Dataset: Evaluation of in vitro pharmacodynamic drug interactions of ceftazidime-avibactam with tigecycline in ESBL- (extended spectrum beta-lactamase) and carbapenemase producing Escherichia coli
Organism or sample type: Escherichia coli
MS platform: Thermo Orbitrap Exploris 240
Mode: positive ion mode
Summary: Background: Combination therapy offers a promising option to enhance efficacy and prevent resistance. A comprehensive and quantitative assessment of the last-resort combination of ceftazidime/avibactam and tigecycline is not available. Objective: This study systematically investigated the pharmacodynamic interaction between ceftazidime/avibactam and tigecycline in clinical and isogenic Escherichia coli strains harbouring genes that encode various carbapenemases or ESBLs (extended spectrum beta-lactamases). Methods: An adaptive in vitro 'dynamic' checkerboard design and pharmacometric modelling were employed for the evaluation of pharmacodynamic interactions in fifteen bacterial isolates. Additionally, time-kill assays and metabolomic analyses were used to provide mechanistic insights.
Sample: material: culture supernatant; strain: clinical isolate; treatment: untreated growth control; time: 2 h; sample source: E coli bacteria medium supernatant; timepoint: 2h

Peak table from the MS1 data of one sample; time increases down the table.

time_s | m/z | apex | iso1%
1 | 70.0650 | 3.2e6 | -
3 | 72.0806 | 2.0e6 | -
5 | 132.0653 | 2.4e6 | -
5 | 130.0496 | 1.2e6 | -
6 | 132.1017 | 7.2e6 | -
6 | 60.0443 | 1.1e6 | -
8 | 86.0963 | 3.7e6 | -
8 | 150.0581 | 3.0e6 | -
9 | 118.0861 | 3.4e6 | -
9 | 104.0705 | 1.2e6 | -
11 | 90.0548 | 3.1e6 | -
11 | 76.0391 | 8.3e5 | -
15 | 102.1276 | 6.3e5 | -
15 | 86.0963 | 3.6e6 | -
15 | 118.0860 | 3.4e6 | -
15 | 132.0653 | 2.5e6 | -
16 | 72.0806 | 2.2e6 | -
17 | 117.0739 | 1.2e6 | -
17 | 106.0497 | 6.8e5 | -
18 | 86.0962 | 3.4e6 | -
19 | 90.0548 | 3.2e6 | -
24 | 86.0963 | 3.4e6 | -
24 | 76.0392 | 8.7e5 | -
25 | 72.0807 | 2.0e6 | -
26 | 60.0443 | 1.2e6 | -
29 | 130.0497 | 1.3e6 | -
29 | 104.0705 | 1.2e6 | -
32 | 76.0391 | 8.3e5 | -
34 | 60.0443 | 1.2e6 | -
37 | 117.0740 | 1.2e6 | -
38 | 70.0650 | 3.3e6 | -
38 | 132.0653 | 2.6e6 | -
38 | 86.0963 | 3.3e6 | -
41 | 708.5105 | 2.0e6 | 47
41 | 654.3312 | 6.8e5 | 29
41 | 530.3470 | 5.7e5 | -
42 | 420.3318 | 7.0e6 | 24
42 | 518.2956 | 3.0e6 | 23
42 | 520.3114 | 2.0e6 | 29
42 | 534.3269 | 1.3e6 | 35
42 | 606.3477 | 1.3e6 | 24
42 | 510.3057 | 9.7e5 | -
42 | 592.3319 | 8.1e5 | -
42 | 685.4344 | 7.8e5 | 50
42 | 403.3053 | 6.5e5 | -
42 | 518.3681 | 5.8e5 | -
43 | 228.1956 | 6.9e6 | 12
43 | 506.2956 | 5.7e6 | 30
43 | 404.2278 | 4.6e6 | 21
43 | 357.1906 | 4.6e6 | 20
43 | 434.2747 | 4.2e6 | 23
43 | 485.2894 | 3.9e6 | 31
43 | 226.1800 | 3.8e6 | 13
43 | 502.3160 | 3.2e6 | 34
43 | 492.2801 | 2.9e6 | 26
43 | 369.1906 | 2.7e6 | 23
43 | 355.1749 | 2.1e6 | 23
43 | 389.2169 | 2.1e6 | 20
43 | 329.1956 | 1.8e6 | -
43 | 468.3893 | 1.8e6 | 23
43 | 446.2746 | 1.7e6 | 25
43 | 422.2536 | 1.7e6 | -
43 | 305.1745 | 1.7e6 | 20
43 | 512.4153 | 1.7e6 | 34
43 | 244.1905 | 1.6e6 | -
43 | 504.2799 | 1.6e6 | 30
43 | 556.4415 | 1.6e6 | 27
43 | 401.2169 | 1.6e6 | 20
43 | 163.0752 | 1.5e6 | -
43 | 600.4675 | 1.4e6 | 31
43 | 424.3630 | 1.4e6 | -
43 | 644.4936 | 1.2e6 | 32
43 | 432.2589 | 1.2e6 | -
43 | 209.1535 | 1.1e6 | -
43 | 410.2536 | 1.0e6 | 25
43 | 371.2062 | 1.0e6 | -
43 | 341.1957 | 9.5e5 | -
43 | 333.2997 | 8.9e5 | 20
43 | 343.1749 | 8.4e5 | -
43 | 198.1851 | 8.4e5 | -
43 | 191.1429 | 8.2e5 | -
43 | 173.1323 | 8.2e5 | -
43 | 385.2220 | 8.0e5 | -
43 | 688.5195 | 7.9e5 | -
43 | 352.3208 | 7.8e5 | -
43 | 297.1694 | 7.6e5 | -
43 | 336.3258 | 7.5e5 | -
43 | 208.1694 | 6.9e5 | -
43 | 387.2012 | 6.8e5 | -
43 | 482.4049 | 6.7e5 | -
43 | 327.1801 | 6.6e5 | -
43 | 614.4831 | 6.3e5 | -
43 | 540.4466 | 6.0e5 | -
43 | 496.4204 | 5.8e5 | -
43 | 265.1433 | 5.8e5 | -
43 | 411.1988 | 5.8e5 | -
44 | 680.4793 | 7.4e6 | 46
44 | 269.1382 | 6.8e6 | 16
44 | 241.1433 | 3.8e6 | 14
44 | 301.1644 | 2.9e6 | 20
44 | 322.2011 | 2.8e6 | 18
44 | 257.1382 | 2.1e6 | -
44 | 318.1909 | 2.0e6 | 17
44 | 255.1226 | 1.5e6 | -
44 | 229.1433 | 1.4e6 | -
44 | 504.3233 | 1.1e6 | 30
44 | 306.1909 | 1.0e6 | -
44 | 209.1171 | 8.8e5 | -
44 | 350.3263 | 8.8e5 | -
44 | 195.1015 | 8.3e5 | -
44 | 227.1277 | 8.2e5 | -
44 | 181.1222 | 7.4e5 | -
44 | 380.3369 | 7.1e5 | -
44 | 169.1222 | 7.1e5 | -
44 | 289.1644 | 6.8e5 | -
44 | 475.2971 | 6.4e5 | -
44 | 107.0854 | 6.1e5 | -
44 | 354.3365 | 6.1e5 | -
44 | 285.1694 | 5.9e5 | -
45 | 415.2114 | 4.8e6 | 28
45 | 536.1649 | 4.1e6 | 40
45 | 171.1378 | 1.9e6 | -
45 | 432.2379 | 1.9e6 | -
46 | 338.3415 | 5.8e6 | 24
46 | 268.2270 | 5.4e6 | 18
46 | 326.3778 | 4.1e6 | 21
46 | 334.2350 | 1.6e6 | 17
46 | 338.2663 | 8.6e5 | -
46 | 242.2113 | 7.7e5 | -
46 | 256.2270 | 6.2e5 | -
46 | 251.2005 | 6.0e5 | -
46 | 254.2477 | 6.0e5 | -
47 | 310.2375 | 5.8e6 | 21
47 | 312.2531 | 5.7e6 | 21
47 | 298.2738 | 4.3e6 | 20
47 | 292.2269 | 4.2e6 | 20
47 | 387.1929 | 3.4e6 | 25
47 | 316.2843 | 3.2e6 | 17
47 | 252.2321 | 2.3e6 | 17
47 | 280.2633 | 2.2e6 | 20
47 | 336.2506 | 1.4e6 | 25
47 | 240.1957 | 1.3e6 | -
47 | 350.2299 | 1.3e6 | -
47 | 284.2218 | 9.7e5 | -
47 | 295.2265 | 7.8e5 | -
47 | 293.2109 | 6.1e5 | -
48 | 314.2688 | 3.4e6 | 19
48 | 299.2326 | 3.4e6 | 18
48 | 347.2327 | 2.1e6 | 21
48 | 366.2249 | 1.6e6 | -
48 | 266.2113 | 1.2e6 | -
48 | 277.2160 | 1.1e6 | -
48 | 343.2113 | 1.0e6 | -
48 | 276.2319 | 9.5e5 | -
48 | 330.2284 | 8.8e5 | -
48 | 418.2696 | 7.1e5 | -
48 | 325.2007 | 7.1e5 | -
48 | 286.2375 | 6.3e5 | -
48 | 322.1582 | 5.7e5 | -
49 | 344.2429 | 6.1e6 | 20
49 | 304.2996 | 6.0e6 | -
49 | 330.2636 | 4.6e6 | 18
49 | 332.2793 | 4.6e6 | -
49 | 328.2480 | 3.8e6 | 19
49 | 278.2476 | 3.3e6 | 24
49 | 327.1912 | 2.4e6 | -
49 | 333.2170 | 2.3e6 | 22
49 | 270.2426 | 2.2e6 | 22
49 | 308.2219 | 2.1e6 | -
49 | 172.1331 | 1.8e6 | -
49 | 326.2323 | 1.6e6 | -
49 | 200.1643 | 1.5e6 | -
49 | 270.3153 | 1.4e6 | -
49 | 309.2267 | 1.1e6 | -
49 | 279.2316 | 1.1e6 | -
49 | 324.2167 | 8.6e5 | -
49 | 261.2212 | 8.2e5 | -
49 | 354.2615 | 7.0e5 | -
49 | 290.2114 | 6.6e5 | -
49 | 301.1755 | 6.4e5 | -
49 | 384.2855 | 6.0e5 | -
50 | 368.2542 | 5.0e6 | -
50 | 228.2684 | 4.8e6 | -
50 | 305.1857 | 4.3e6 | -
50 | 297.2170 | 4.2e6 | -
50 | 354.2385 | 3.7e6 | 19
50 | 315.2275 | 3.6e6 | -
50 | 158.1174 | 3.5e6 | -
50 | 256.2997 | 3.4e6 | -
50 | 467.3225 | 3.2e6 | -
50 | 261.1596 | 2.6e6 | -
50 | 301.2119 | 2.5e6 | -
50 | 331.2009 | 2.5e6 | -
50 | 358.3677 | 2.3e6 | -
50 | 341.2432 | 2.2e6 | -
50 | 329.2432 | 2.2e6 | -
50 | 186.1487 | 1.9e6 | -
50 | 312.3258 | 1.8e6 | -
50 | 402.2383 | 1.6e6 | -
50 | 181.1334 | 1.5e6 | -
50 | 420.2492 | 1.2e6 | -
50 | 352.2228 | 1.0e6 | -
50 | 198.1487 | 1.0e6 | -
50 | 315.1911 | 6.8e5 | -
50 | 184.1331 | 6.4e5 | -
51 | 471.2447 | 6.6e6 | -
51 | 257.1858 | 5.8e6 | 12
51 | 213.1596 | 5.1e6 | 12
51 | 392.2541 | 4.7e6 | -
51 | 489.3066 | 4.7e6 | -
51 | 358.2698 | 3.0e6 | -
51 | 374.1742 | 2.9e6 | -
51 | 274.2739 | 2.6e6 | -
51 | 505.3017 | 2.0e6 | -
51 | 423.2599 | 1.9e6 | -
51 | 346.2598 | 1.7e6 | -
51 | 552.3747 | 1.7e6 | -
51 | 291.1700 | 1.2e6 | -
51 | 287.1963 | 1.2e6 | -
51 | 344.2175 | 1.1e6 | -
51 | 425.2756 | 1.1e6 | -
51 | 386.2284 | 1.0e6 | -
51 | 359.1812 | 9.6e5 | -
51 | 358.2333 | 8.9e5 | -
51 | 381.2149 | 8.5e5 | -
51 | 247.1440 | 7.7e5 | -
51 | 307.2378 | 6.9e5 | -
52 | 170.1174 | 1.4e6 | -
52 | 554.3020 | 1.1e6 | -
52 | 582.3249 | 9.5e5 | -
52 | 612.3342 | 8.6e5 | -
52 | 489.2368 | 1.3e6 | -
52 | 511.2868 | 7.8e5 | -
53 | 303.2138 | 1.5e6 | -
53 | 376.2552 | 9.6e5 | -
54 | 324.1915 | 1.1e6 | -
54 | 527.2819 | 1.0e6 | -
54 | 147.1126 | 9.8e5 | -
55 | 118.0861 | 5.4e6 | 5
55 | 497.2713 | 2.8e6 | 27
55 | 364.1838 | 9.8e5 | -
55 | 261.1267 | 9.7e5 | -
55 | 440.2499 | 8.1e5 | -
55 | 433.2422 | 7.7e5 | -
55 | 243.1701 | 6.8e5 | -
55 | 166.1135 | 6.0e5 | -
56 | 415.2547 | 4.1e6 | 18
56 | 227.1388 | 3.5e6 | 12
56 | 191.1541 | 3.4e6 | 15
56 | 463.2886 | 2.6e6 | 29
56 | 411.2599 | 2.0e6 | 21
56 | 270.1922 | 1.8e6 | -
56 | 479.2624 | 1.5e6 | 27
56 | 371.2284 | 1.2e6 | 20
56 | 243.1490 | 7.6e5 | -
56 | 179.1541 | 7.2e5 | -
57 | 255.1700 | 3.1e6 | 18
57 | 479.2969 | 2.2e6 | 27
57 | 261.1229 | 2.0e6 | -
57 | 321.1806 | 1.3e6 | -
58 | 376.1863 | 3.3e6 | 21
58 | 659.4695 | 3.1e6 | -
58 | 584.3282 | 1.7e6 | -
58 | 259.1649 | 1.7e6 | -
58 | 328.1864 | 1.0e6 | -
58 | 380.1579 | 6.0e5 | -
59 | 86.0963 | 6.2e6 | -
59 | 471.2445 | 2.6e6 | 29
59 | 485.2601 | 2.0e6 | 17
59 | 340.1864 | 1.7e6 | -
59 | 213.1232 | 1.6e6 | -
59 | 360.1582 | 1.4e6 | -
59 | 360.1915 | 1.2e6 | 21
59 | 443.2496 | 8.6e5 | -
59 | 183.1126 | 7.7e5 | -
59 | 414.2343 | 6.9e5 | -
59 | 173.1282 | 5.9e5 | -
60 | 366.2359 | 6.2e6 | 18
60 | 382.2099 | 3.7e6 | 19
60 | 683.4691 | 3.5e6 | 38
60 | 586.3802 | 3.2e6 | 30
60 | 199.1803 | 2.5e6 | -
60 | 247.1109 | 1.3e6 | -
60 | 412.2228 | 1.1e6 | -
60 | 441.2971 | 1.1e6 | -
60 | 783.5405 | 1.1e6 | -
60 | 780.5212 | 1.1e6 | 44
60 | 183.1490 | 9.2e5 | -
60 | 756.5221 | 9.0e5 | -
60 | 449.2729 | 8.7e5 | -
60 | 477.2467 | 8.3e5 | -
60 | 558.3277 | 8.2e5 | -
60 | 333.2212 | 7.8e5 | -
60 | 211.1075 | 7.7e5 | -
60 | 169.0969 | 7.6e5 | -
60 | 345.2509 | 7.0e5 | -
60 | 570.3488 | 6.2e5 | -
60 | 228.4169 | 6.0e5 | -
60 | 755.5089 | 5.8e5 | -
61 | 588.4321 | 6.7e6 | 30
61 | 669.4532 | 6.4e6 | 40
61 | 289.1542 | 3.7e6 | 23
61 | 181.0970 | 3.1e6 | 13
61 | 360.2125 | 2.7e6 | 20
61 | 376.2226 | 2.6e6 | -
61 | 364.2201 | 1.8e6 | 20
61 | 709.4822 | 1.6e6 | 38
61 | 318.2019 | 1.6e6 | -
61 | 707.4662 | 1.4e6 | 34
61 | 660.4725 | 1.3e6 | -
61 | 588.3417 | 1.3e6 | -
61 | 316.1288 | 1.1e6 | -
61 | 185.1646 | 1.0e6 | -
61 | 337.2229 | 9.8e5 | -
61 | 295.1107 | 9.2e5 | -
61 | 151.1227 | 8.9e5 | -
61 | 740.4904 | 8.1e5 | 49
61 | 620.3642 | 7.3e5 | -
61 | 165.1384 | 6.6e5 | -
61 | 343.2353 | 6.4e5 | -
61 | 473.2964 | 6.0e5 | -
61 | 586.4166 | 6.0e5 | -
61 | 586.3262 | 5.9e5 | -
62 | 199.1075 | 4.3e6 | 13
62 | 657.4537 | 3.4e6 | 40
62 | 655.4377 | 3.3e6 | 37
62 | 330.2383 | 2.8e6 | 16
62 | 489.2734 | 2.4e6 | 35
62 | 693.4509 | 1.3e6 | 45
62 | 492.2893 | 1.3e6 | -
62 | 380.1941 | 1.1e6 | -
62 | 246.1826 | 1.1e6 | -
62 | 408.2488 | 9.6e5 | -
62 | 622.4163 | 8.5e5 | -
62 | 766.5058 | 7.6e5 | -
62 | 300.1550 | 7.1e5 | -
62 | 169.1333 | 6.9e5 | -
62 | 572.3105 | 6.4e5 | -
62 | 585.4324 | 6.1e5 | -
63 | 394.2332 | 2.5e6 | 24
63 | 350.2044 | 2.2e6 | 19
63 | 461.2729 | 2.0e6 | -
63 | 532.3099 | 1.3e6 | 29
63 | 681.4511 | 9.7e5 | -
63 | 378.2132 | 9.0e5 | -
63 | 171.1490 | 8.7e5 | -
63 | 313.1544 | 8.6e5 | -
63 | 268.1289 | 8.6e5 | -
63 | 302.2070 | 8.3e5 | -
63 | 574.4171 | 7.2e5 | 33
63 | 179.1176 | 6.7e5 | -
64 | 332.2176 | 4.5e6 | -
64 | 242.1861 | 3.6e6 | 16
64 | 560.4009 | 2.6e6 | 29
64 | 572.4009 | 1.6e6 | 37
64 | 366.1785 | 1.3e6 | 21
64 | 631.4379 | 8.5e5 | 48
65 | 314.2071 | 4.0e6 | 17
65 | 326.2070 | 3.9e6 | 22
65 | 643.4377 | 3.4e6 | 40
65 | 199.1439 | 2.3e6 | 12
65 | 338.2045 | 2.2e6 | 17
65 | 354.1785 | 1.5e6 | 15
65 | 263.1424 | 1.0e6 | -
65 | 88.1119 | 8.3e5 | -
65 | 641.4221 | 7.9e5 | 43
65 | 665.4199 | 7.0e5 | 42
65 | 548.2837 | 7.0e5 | 34
65 | 653.4206 | 6.0e5 | -
65 | 336.1914 | 1.7e6 | 18
65 | 201.1232 | 9.3e5 | -
68 | 544.3697 | 8.4e5 | -
70 | 90.0548 | 3.2e6 | -
70 | 154.0860 | 3.0e6 | -
70 | 137.1071 | 6.5e5 | -
72 | 155.0813 | 2.2e6 | -
72 | 104.0704 | 1.3e6 | -
73 | 594.3971 | 6.8e5 | -
74 | 90.0548 | 3.2e6 | -
79 | 132.1017 | 7.3e6 | -
82 | 154.0860 | 5.0e6 | -
83 | 304.2995 | 4.1e6 | -
83 | 120.0806 | 1.1e6 | -
83 | 299.2325 | 7.1e5 | -
85 | 90.0548 | 2.7e6 | -
85 | 354.2383 | 1.2e6 | -
85 | 347.2324 | 6.8e5 | -
86 | 315.2274 | 1.3e6 | -
86 | 144.9819 | 7.0e5 | -
87 | 362.2045 | 7.7e5 | -
87 | 341.2068 | 7.1e5 | -
88 | 340.2226 | 6.2e6 | 20
88 | 154.0860 | 5.5e6 | -
88 | 370.2696 | 3.8e6 | 22
88 | 297.2168 | 2.4e6 | 17
88 | 252.1474 | 9.6e5 | -
88 | 305.3028 | 8.9e5 | -
88 | 380.2540 | 7.1e5 | -
88 | 378.1785 | 6.0e5 | -
89 | 301.2118 | 3.6e6 | 13
